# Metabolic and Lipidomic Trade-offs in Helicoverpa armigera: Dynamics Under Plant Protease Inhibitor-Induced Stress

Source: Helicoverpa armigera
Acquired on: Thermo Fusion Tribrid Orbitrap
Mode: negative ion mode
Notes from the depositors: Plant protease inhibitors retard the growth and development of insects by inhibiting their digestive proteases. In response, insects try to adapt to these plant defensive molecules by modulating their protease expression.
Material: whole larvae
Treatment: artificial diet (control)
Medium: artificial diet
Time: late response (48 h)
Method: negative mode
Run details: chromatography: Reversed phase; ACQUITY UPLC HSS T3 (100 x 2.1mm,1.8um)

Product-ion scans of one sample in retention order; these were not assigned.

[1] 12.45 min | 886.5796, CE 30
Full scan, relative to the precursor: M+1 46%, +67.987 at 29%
tall, 33-100% | 112.9855
medium, 8-33% | 155.8589 302.9859 480.5525 510.8121 540.9661 624.4734 714.6407 755.0269
short, 0-8% | 208.1540 215.2130 272.9062

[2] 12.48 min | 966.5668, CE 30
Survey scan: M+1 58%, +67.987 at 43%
tall, 33-100% | 112.9855
short, 0-8% | 86.9111 166.9544 281.2488 429.6583 441.6902 533.3656

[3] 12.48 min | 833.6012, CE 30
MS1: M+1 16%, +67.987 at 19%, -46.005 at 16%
tall, 33-100% | 168.0429 279.2327 280.2365 282.2529 773.6103
medium, 8-33% | 78.9587 169.0457 281.2383 281.2494 283.2647 284.2689 285.2700
short, 0-8% | 102.9565 144.9542 147.0944 214.9540 276.8701 435.9666 713.8563 772.6019

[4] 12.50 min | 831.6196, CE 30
tall, 33-100% | 279.2330 280.2363 281.2486 283.2642 771.6030
medium, 8-33% | 168.0430 282.2520 284.2676
short, 0-8% | 508.3417 509.3441

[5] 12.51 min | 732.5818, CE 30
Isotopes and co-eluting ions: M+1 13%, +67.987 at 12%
tall, 33-100% | 281.2487 282.2520 283.2549
medium, 8-33% | 467.3341 732.5811
short, 0-8% | 253.2177 449.3234 450.3271 466.3310 468.3364

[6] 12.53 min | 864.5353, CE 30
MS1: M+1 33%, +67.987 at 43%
tall, 33-100% | 279.2333 281.2486 728.5595
medium, 8-33% | 464.3149
short, 0-8% | 102.0113 241.8774 406.4494 528.8259 740.1915

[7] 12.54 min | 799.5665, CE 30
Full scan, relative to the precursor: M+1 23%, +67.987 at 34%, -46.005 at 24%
tall, 33-100% | 281.2487 282.2520
medium, 8-33% | 731.5781
short, 0-8% | 253.2177 449.3230 466.3316 467.3350

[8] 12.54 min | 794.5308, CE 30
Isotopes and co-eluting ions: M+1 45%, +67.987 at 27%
tall, 33-100% | 279.2329
medium, 8-33% | 281.2488 464.3145
short, 0-8% | 255.2332 446.3059 726.5425

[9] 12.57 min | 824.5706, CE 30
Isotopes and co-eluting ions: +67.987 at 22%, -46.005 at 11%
tall, 33-100% | 279.2328
medium, 8-33% | 280.2363 756.5898
short, 0-8% | 281.2487 476.3507 494.3614 764.6293

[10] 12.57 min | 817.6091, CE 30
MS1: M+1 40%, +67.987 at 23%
tall, 33-100% | 168.0429 757.5856
medium, 8-33% | 78.9587 148.8208 148.8297 148.8405 279.2326 280.2365
short, 0-8% | 80.0450 148.8113 148.8497 148.8590 148.8689 148.8774 169.8698 179.7961 290.8687 424.6953 502.7546

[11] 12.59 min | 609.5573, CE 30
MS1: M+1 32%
tall, 33-100% | 281.2482 283.2636 563.5536 609.5649
medium, 8-33% | 297.2441 319.3264 328.1335 353.8970

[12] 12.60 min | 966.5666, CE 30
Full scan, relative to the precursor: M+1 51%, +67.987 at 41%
tall, 33-100% | 112.9854
medium, 8-33% | 409.7438 863.2463
short, 0-8% | 93.9378 138.0039 146.1134 155.8380 210.9326 279.2332 487.8051 649.1191

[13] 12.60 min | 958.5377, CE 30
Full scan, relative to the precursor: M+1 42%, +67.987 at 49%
tall, 33-100% | 279.2329
medium, 8-33% | 102.9564 112.9852 754.5765
short, 0-8% | 76.8751 196.1177 260.1827 280.2888 340.7606 371.7257 492.3460

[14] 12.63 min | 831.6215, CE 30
tall, 33-100% | 279.2329 280.2363 281.2486 283.2642
medium, 8-33% | 168.0430 282.2520 284.2679 771.6002
short, 0-8% | 148.8324 508.3411 509.3437

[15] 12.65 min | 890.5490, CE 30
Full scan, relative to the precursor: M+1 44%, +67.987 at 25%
tall, 33-100% | 279.2328
medium, 8-33% | 102.9566 112.9855 492.3448 754.5754
short, 0-8% | 407.3941 762.6208

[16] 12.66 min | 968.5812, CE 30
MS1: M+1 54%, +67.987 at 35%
tall, 33-100% | 112.9855
short, 0-8% | 281.2486

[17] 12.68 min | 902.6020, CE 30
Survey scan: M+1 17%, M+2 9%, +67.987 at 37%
tall, 33-100% | 112.9855
medium, 8-33% | 113.9887
short, 0-8% | 84.9025 270.0303 279.2327 281.9373 341.3155 406.6943 432.7567 548.9747

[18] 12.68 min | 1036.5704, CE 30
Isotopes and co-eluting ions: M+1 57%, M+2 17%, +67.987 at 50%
tall, 33-100% | 112.9855
medium, 8-33% | 180.9734
short, 0-8% | 97.9296 162.0993 162.9486 441.1073 948.8868

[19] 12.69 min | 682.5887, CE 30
tall, 33-100% | 636.5864
medium, 8-33% | 382.3701 383.3745 394.3697 606.5732
short, 0-8% | 80.0141 89.0243 106.9141 143.8970 179.2173 234.1959 265.2180 315.0331 338.3511 339.3267 373.2180 382.8776 384.3781 385.3618 409.7997 409.8283 488.8764 533.0235 578.7146 635.5823

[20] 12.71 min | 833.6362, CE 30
tall, 33-100% | 281.2488 282.2520 283.2642
medium, 8-33% | 284.2675 773.5934
short, 0-8% | 168.0430 508.3410 509.3443

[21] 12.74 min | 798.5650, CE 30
tall, 33-100% | 279.2329 281.2486
medium, 8-33% | 339.3269 730.5771
short, 0-8% | 253.2169 337.3115 466.3318

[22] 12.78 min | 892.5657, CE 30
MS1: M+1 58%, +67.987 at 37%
tall, 33-100% | 279.2328 756.5899
medium, 8-33% | 102.9562 104.9537
short, 0-8% | 76.0784 237.9456 421.0132 453.8036 494.3639 538.1212 626.4952 733.1428 825.5866 849.5482

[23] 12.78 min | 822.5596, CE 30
tall, 33-100% | 279.2329 281.2486 283.2641
medium, 8-33% | 168.0431 754.5762 762.6210 772.5844
short, 0-8% | 492.3448 508.3421

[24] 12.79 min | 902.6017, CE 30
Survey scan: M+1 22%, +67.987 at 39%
tall, 33-100% | 112.9854
short, 0-8% | 93.0010 102.8910 113.9886 114.9898 216.7667 281.2487 330.6792 597.3787 716.3732 759.1089 851.1085

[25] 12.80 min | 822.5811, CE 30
tall, 33-100% | 279.2329 281.2486 283.2643
medium, 8-33% | 168.0430 492.3462 762.6218 772.5848
short, 0-8% | 474.3345 508.3427 754.5768

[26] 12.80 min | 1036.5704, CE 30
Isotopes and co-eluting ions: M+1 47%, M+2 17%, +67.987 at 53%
tall, 33-100% | 112.9854
short, 0-8% | 180.9727 688.1605 842.3511

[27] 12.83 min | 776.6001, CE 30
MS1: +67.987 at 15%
tall, 33-100% | 716.5794
medium, 8-33% | 168.0431
short, 0-8% | 78.9586 406.3204 715.5796

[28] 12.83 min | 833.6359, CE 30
tall, 33-100% | 281.2487 282.2520 283.2641
medium, 8-33% | 284.2675 773.5900
short, 0-8% | 168.0430 509.3440

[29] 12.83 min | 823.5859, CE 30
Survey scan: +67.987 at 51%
tall, 33-100% | 279.2329 280.2364 281.2487 282.2520
medium, 8-33% | 168.0428 283.2636 284.2679 755.5789 763.6254 773.5931
short, 0-8% | 79.0192 79.8801 88.0761 145.8215 163.0842 170.9865 182.1609 301.8429 306.1645 309.8160 354.0168 399.4800 402.6917 437.1607 474.3332 492.3461 509.3464 522.6349 594.9933

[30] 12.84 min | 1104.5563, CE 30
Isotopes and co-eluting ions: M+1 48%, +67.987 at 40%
tall, 33-100% | 112.9854
medium, 8-33% | 180.9726 248.9603
short, 0-8% | 92.9512 136.9776 213.9621 214.7775 220.9380 258.2714 295.8611 385.9206 507.9437 643.4122 858.3424 869.6559

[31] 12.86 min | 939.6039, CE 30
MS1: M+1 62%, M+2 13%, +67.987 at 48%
tall, 33-100% | 112.9854
medium, 8-33% | 743.6092
short, 0-8% | 101.0086 406.9143 407.0126 407.0512 757.2961

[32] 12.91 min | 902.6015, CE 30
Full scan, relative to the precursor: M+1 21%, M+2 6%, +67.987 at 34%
tall, 33-100% | 112.9855
short, 0-8% | 95.9589 114.9897 406.4612 653.6694 682.4304 747.7957 883.5540

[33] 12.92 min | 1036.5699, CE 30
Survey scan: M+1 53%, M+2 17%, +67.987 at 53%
tall, 33-100% | 112.9854
short, 0-8% | 80.0436 130.9758 180.9726 217.8877 284.9991 369.9719 383.9433 398.7989 406.7243 406.7553 427.1559 459.7295 534.8629 540.6277 602.7565 768.9835

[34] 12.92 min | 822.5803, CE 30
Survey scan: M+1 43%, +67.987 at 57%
tall, 33-100% | 279.2328 281.2486 283.2643
medium, 8-33% | 168.0430 762.6224
short, 0-8% | 474.3362 492.3465 508.3398 754.5769 772.5893

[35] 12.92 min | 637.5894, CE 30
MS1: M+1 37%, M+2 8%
tall, 33-100% | 163.9986 591.5861 637.5987
medium, 8-33% | 101.0349 172.1749 384.7782 388.7138

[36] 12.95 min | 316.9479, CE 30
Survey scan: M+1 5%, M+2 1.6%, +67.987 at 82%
tall, 33-100% | 112.9854

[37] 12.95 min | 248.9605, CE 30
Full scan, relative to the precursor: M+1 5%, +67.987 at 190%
tall, 33-100% | 112.9854
short, 0-8% | 173.4831 173.4912

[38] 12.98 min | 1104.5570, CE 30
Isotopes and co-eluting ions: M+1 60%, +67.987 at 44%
tall, 33-100% | 112.9855
medium, 8-33% | 180.9731 248.9607 406.3586
short, 0-8% | 89.9386 267.1077 444.2623 722.4409 730.4073 738.3681

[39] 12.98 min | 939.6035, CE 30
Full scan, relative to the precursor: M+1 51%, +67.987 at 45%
tall, 33-100% | 112.9854
medium, 8-33% | 743.6091
short, 0-8% | 416.3315 481.4139

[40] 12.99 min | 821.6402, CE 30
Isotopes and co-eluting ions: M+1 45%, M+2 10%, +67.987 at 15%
tall, 33-100% | 168.0430 761.6171
medium, 8-33% | 78.9589 148.8195 148.8274 148.8367 148.8451 269.2498
short, 0-8% | 78.9186 135.9772 148.8108 148.8532 148.8616 148.8852 276.3260 279.2325 281.2493 384.2014 431.1806 596.7219 641.0594 776.8356
